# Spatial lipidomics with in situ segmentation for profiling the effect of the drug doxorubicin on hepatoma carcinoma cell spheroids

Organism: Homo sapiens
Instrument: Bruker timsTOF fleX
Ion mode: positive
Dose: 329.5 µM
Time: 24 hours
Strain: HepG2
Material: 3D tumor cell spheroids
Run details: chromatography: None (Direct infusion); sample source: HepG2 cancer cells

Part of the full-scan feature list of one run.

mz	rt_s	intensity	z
808.573	809	4.8e3	-
184.070	810	2.0e4	-
273.036	810	8.1e3	1
395.111	810	5.4e3	1
758.559	810	4.1e3	1
782.558	810	7.1e3	-
754.526	810	4.9e3	1
706.529	810	3.9e3	-
273.036	811	1.1e4	1
760.575	811	1.2e4	1
273.036	811	9.6e3	-
732.544	811	9.5e3	1
786.591	811	8.4e3	1
758.560	811	5.5e3	1
808.573	811	5.4e3	1
783.561	811	3.9e3	1
395.111	812	4.5e3	-
273.036	812	2.2e4	1
184.070	812	1.8e4	1
361.967	812	5.0e3	-
433.233	812	4.2e3	1
527.152	813	4.9e3	-
184.070	813	5.5e3	-
273.035	813	7.7e3	-
239.103	813	4.3e3	-
786.591	816	9.8e3	1
808.573	816	5.4e3	1
760.575	816	1.4e4	-
732.545	816	1.3e4	1
758.560	816	7.4e3	1
395.111	816	7.3e3	1
273.036	817	1.2e4	1
457.014	818	1.2e4	-
273.036	818	1.2e4	1
761.579	818	6.7e3	1
706.529	818	5.4e3	-
782.557	818	1.1e4	1
754.526	818	6.7e3	1
273.036	819	8.3e3	1
273.036	820	9.7e3	-
782.558	820	4.6e3	1
395.111	820	5.1e3	-
361.967	820	6.4e3	1
348.066	820	4.2e3	-
760.575	821	1.0e4	1
732.545	821	7.8e3	1
786.591	821	5.1e3	1
758.560	821	4.1e3	1
239.103	821	4.4e3	1
367.106	821	4.2e3	-
395.111	821	9.4e3	1
527.152	821	6.9e3	1
261.084	821	4.5e3	1
381.075	821	4.1e3	1
203.050	822	4.4e3	-
184.070	823	2.1e4	1
361.967	823	4.3e3	-
273.036	823	2.0e4	1
758.560	823	6.0e3	-
273.036	825	1.2e4	-
395.111	825	5.7e3	-
273.036	826	1.3e4	1
457.013	826	3.9e3	-
760.575	826	1.8e4	1
782.557	826	1.2e4	1
706.529	826	7.0e3	1
733.548	826	6.3e3	1
788.604	826	4.0e3	1
728.511	826	3.9e3	1
754.526	826	6.8e3	1
732.545	826	1.4e4	-
786.591	827	9.6e3	1
758.560	827	7.2e3	1
808.573	827	6.4e3	1
786.591	828	6.6e3	1
732.545	828	8.6e3	1
758.560	828	5.5e3	1
361.967	828	6.2e3	-
433.233	828	4.1e3	1
760.575	829	1.3e4	1
527.152	829	6.9e3	1
395.111	830	7.8e3	1
357.973	831	4.6e3	1
361.967	831	6.2e3	1
247.085	831	4.7e3	1
760.575	831	1.4e4	1
732.545	831	1.1e4	1
786.591	831	9.3e3	1
758.560	831	7.6e3	1
273.036	832	1.7e4	1
782.558	832	4.6e3	1
273.036	833	9.4e3	1
786.591	833	6.7e3	-
758.560	833	5.0e3	1
760.575	833	1.3e4	1
733.548	833	4.4e3	-
782.557	834	9.3e3	-
395.111	834	5.5e3	-
273.036	834	1.1e4	1
706.529	834	4.6e3	1
732.545	834	1.1e4	1
754.526	834	6.5e3	1
783.561	834	3.9e3	1
786.591	835	7.6e3	1
758.560	835	6.1e3	1
808.573	835	5.4e3	1
780.542	835	3.8e3	1
273.036	836	1.1e4	1
239.103	836	3.8e3	-
273.036	836	2.0e4	1
361.967	836	5.1e3	1
184.070	836	2.0e4	1
395.111	837	7.5e3	1
527.152	838	6.9e3	1
245.041	839	3.9e3	-
247.085	839	3.8e3	1
367.106	839	8.3e3	-
365.125	839	4.8e3	-
203.050	839	3.9e3	-
760.575	839	1.3e4	1
732.544	839	1.1e4	1
786.591	839	9.1e3	1
758.560	839	7.7e3	1
361.967	839	6.2e3	1
274.039	839	5.1e3	1
184.070	841	2.0e4	-
760.575	841	1.5e4	-
732.545	841	1.1e4	1
273.036	841	1.0e4	1
786.591	841	7.4e3	-
758.560	841	5.7e3	1
761.579	841	6.9e3	1
788.604	841	3.8e3	1
782.557	842	8.4e3	1
457.014	842	4.4e3	-
706.529	842	4.2e3	-
754.526	842	5.4e3	-
273.036	843	2.0e4	1
732.545	843	1.3e4	1
786.591	843	1.1e4	1
758.560	843	9.1e3	1
808.573	843	5.6e3	1
457.014	844	4.6e3	-
273.036	844	1.6e4	1
367.106	845	6.3e3	-
365.125	845	5.5e3	-
239.103	845	4.4e3	-
261.084	845	4.2e3	-
527.151	846	6.9e3	1
361.967	847	7.8e3	1
357.973	847	3.9e3	1
395.111	847	7.7e3	1
501.115	847	3.8e3	-
344.965	847	3.9e3	1
758.560	847	6.4e3	1
273.036	848	1.5e4	1
786.591	848	9.5e3	1
808.573	848	6.2e3	1
760.575	849	1.7e4	1
732.544	849	1.2e4	1
706.529	849	4.5e3	1
788.604	849	4.1e3	1
782.557	849	1.0e4	1
754.526	849	6.3e3	1
395.111	849	5.5e3	1
273.035	849	9.3e3	1
395.111	850	4.9e3	1
273.036	850	8.2e3	1
184.070	851	2.1e4	1
760.575	851	1.5e4	1
273.036	851	1.4e4	1
732.545	851	1.3e4	1
786.591	851	1.1e4	1
758.560	851	8.6e3	1
782.557	851	7.7e3	1
808.573	851	5.8e3	1
706.529	851	4.2e3	1
273.036	851	1.2e4	1
527.152	854	5.5e3	1
239.103	854	4.3e3	1
395.111	854	6.3e3	-
203.050	854	4.6e3	-
361.967	854	6.2e3	-
273.035	856	1.4e4	1
732.545	856	1.1e4	1
786.591	856	9.2e3	1
758.560	856	6.1e3	1
808.572	856	5.4e3	1
782.557	856	8.0e3	-
457.013	857	4.7e3	-
760.575	857	2.1e4	1
758.559	857	8.6e3	-
734.556	857	4.0e3	1
783.561	857	4.8e3	1
788.604	857	4.7e3	1
457.014	857	4.7e3	-
273.036	857	2.0e4	1
732.545	857	1.5e4	1
786.591	857	1.0e4	-
758.559	857	8.6e3	1
706.529	857	6.4e3	1
361.968	857	4.3e3	1
754.526	858	6.0e3	-
395.111	858	5.6e3	-
786.591	858	9.8e3	1
758.560	858	7.8e3	1
761.579	858	5.5e3	-
733.548	858	4.5e3	-
273.036	859	2.0e4	1
457.013	859	4.1e3	-
367.106	860	5.8e3	-
395.111	861	7.5e3	-
527.152	861	6.3e3	1
501.116	861	4.5e3	1
203.050	861	4.3e3	-
273.036	862	1.5e4	-
361.967	862	4.5e3	1
357.973	862	4.2e3	1
247.085	862	3.8e3	1
732.545	862	9.1e3	-
786.591	862	6.2e3	-
758.560	862	5.4e3	1
760.575	864	1.9e4	1
786.591	864	1.1e4	1
273.036	864	9.4e3	1
788.604	864	4.6e3	1
782.557	864	1.1e4	1
754.526	864	6.4e3	1
732.545	865	1.3e4	1
706.529	865	4.4e3	1
758.560	865	6.7e3	-
273.036	865	9.8e3	-
808.573	866	6.3e3	1
780.542	866	3.8e3	1
760.575	866	1.4e4	1
732.545	866	1.2e4	1
786.590	866	1.1e4	1
758.560	866	8.3e3	1
184.070	866	1.9e4	1
273.036	866	1.4e4	1
261.084	868	4.4e3	1
361.967	868	4.6e3	-
273.036	868	1.2e4	1
527.152	868	6.2e3	1
395.111	869	9.2e3	1
367.106	869	7.6e3	1
283.066	869	4.3e3	-
457.014	869	5.8e3	-
239.103	870	4.2e3	-
273.036	870	8.1e3	1
395.111	870	5.2e3	1
760.575	871	2.1e4	1
732.545	871	1.5e4	1
273.036	871	1.2e4	1
786.591	871	1.1e4	1
782.557	871	1.1e4	1
758.560	871	7.8e3	1
395.111	871	5.1e3	-
706.529	871	4.8e3	1
273.036	872	1.3e4	1
788.604	872	4.5e3	-
732.545	872	1.3e4	1
758.560	872	6.4e3	-
760.575	873	1.7e4	1
732.545	873	1.4e4	1
786.591	873	1.3e4	1
758.560	873	8.6e3	1
808.573	873	6.6e3	-
754.526	873	6.2e3	1
780.542	873	4.9e3	1
273.036	874	9.1e3	1
273.036	875	1.8e4	1
357.973	875	4.4e3	1
361.967	875	5.5e3	1
395.111	876	9.3e3	1
527.152	876	6.5e3	1
381.075	876	4.0e3	1
239.103	877	3.8e3	1
261.084	877	3.8e3	-
273.036	878	1.1e4	1
184.070	878	1.7e4	1
760.575	878	1.4e4	1
732.545	878	1.2e4	1
786.591	878	1.1e4	1
758.560	878	8.7e3	1
782.558	878	6.3e3	1
808.573	878	4.8e3	1
754.526	878	4.0e3	1
273.035	879	4.8e3	-
760.575	879	1.3e4	1
786.591	879	6.9e3	1
758.560	879	4.7e3	1
184.070	879	1.7e4	1
782.558	879	8.8e3	1
808.573	879	5.5e3	1
754.527	879	5.5e3	1
732.545	879	8.8e3	1
184.070	880	2.2e4	-
782.557	880	8.3e3	1
808.573	880	6.3e3	1
754.526	880	6.2e3	1
760.575	880	1.4e4	1
732.545	880	1.1e4	1
786.591	880	1.1e4	1
758.560	880	7.8e3	1
273.036	881	1.0e4	1
273.035	883	1.8e4	1
361.967	883	5.7e3	1
357.973	883	3.8e3	-
527.152	883	4.7e3	1
273.036	884	2.0e4	1
361.968	884	5.6e3	-
357.973	884	4.3e3	1
395.111	884	6.4e3	-
239.103	884	5.7e3	1
365.125	885	4.2e3	-
758.560	885	7.3e3	1
273.036	886	1.0e4	1
732.545	886	1.3e4	1
758.560	886	7.9e3	1
706.529	886	4.9e3	1
760.575	886	1.9e4	1
782.557	886	1.2e4	1
786.591	886	1.1e4	1
808.573	886	7.4e3	1
754.526	886	6.3e3	1
395.111	886	5.6e3	-
780.542	887	4.6e3	1
273.036	888	1.1e4	1
381.074	891	4.0e3	-
527.152	891	5.8e3	1
273.036	891	1.4e4	1
361.967	891	4.8e3	1
261.084	891	3.9e3	-
395.111	891	7.3e3	1
239.103	891	5.2e3	1
273.036	893	1.3e4	1
760.575	894	1.9e4	1
732.544	894	1.3e4	1
786.591	894	1.2e4	-
782.557	894	9.4e3	1
788.603	894	4.1e3	-
758.560	895	8.6e3	1
184.070	895	2.1e4	-
808.573	895	7.3e3	1
754.526	895	5.9e3	1
787.594	895	5.9e3	-
780.541	895	4.6e3	-
361.967	897	4.1e3	-
273.036	898	1.3e4	1
203.050	898	5.0e3	1
501.115	898	4.2e3	1
395.111	898	9.2e3	1
381.074	898	4.6e3	1
457.014	898	6.5e3	-
527.152	898	7.2e3	1
261.084	898	5.2e3	1
239.103	898	5.9e3	1
283.066	899	4.0e3	-
786.591	900	8.4e3	-
395.111	900	4.9e3	1
273.036	900	1.2e4	1
760.575	901	1.6e4	1
273.036	901	6.4e3	-
184.070	901	2.1e4	1
786.590	901	1.1e4	1
782.557	901	9.1e3	1
808.572	901	6.3e3	1
780.541	901	4.3e3	-
758.560	901	9.3e3	1
273.036	901	8.9e3	-
754.526	901	5.6e3	1
732.544	901	1.3e4	1
273.036	904	1.5e4	1
361.967	904	4.5e3	-
457.014	905	5.7e3	-
395.111	905	8.6e3	-
381.074	905	4.1e3	1
261.084	905	4.1e3	1
239.102	905	4.3e3	1
527.152	905	5.9e3	1
760.575	907	1.6e4	1
273.036	907	1.2e4	1
732.544	907	1.0e4	1
782.557	907	1.1e4	1
808.573	907	7.1e3	-
754.526	907	6.0e3	-
786.591	908	1.1e4	1
273.036	908	9.7e3	1
758.560	908	6.9e3	-
274.040	910	4.0e3	-
733.548	910	3.8e3	1
184.070	911	1.5e4	-
361.967	911	4.6e3	1
457.014	912	7.5e3	-
367.106	912	6.6e3	-
239.103	912	3.8e3	1
395.111	912	8.5e3	1
527.152	912	4.7e3	1
261.084	912	3.8e3	-
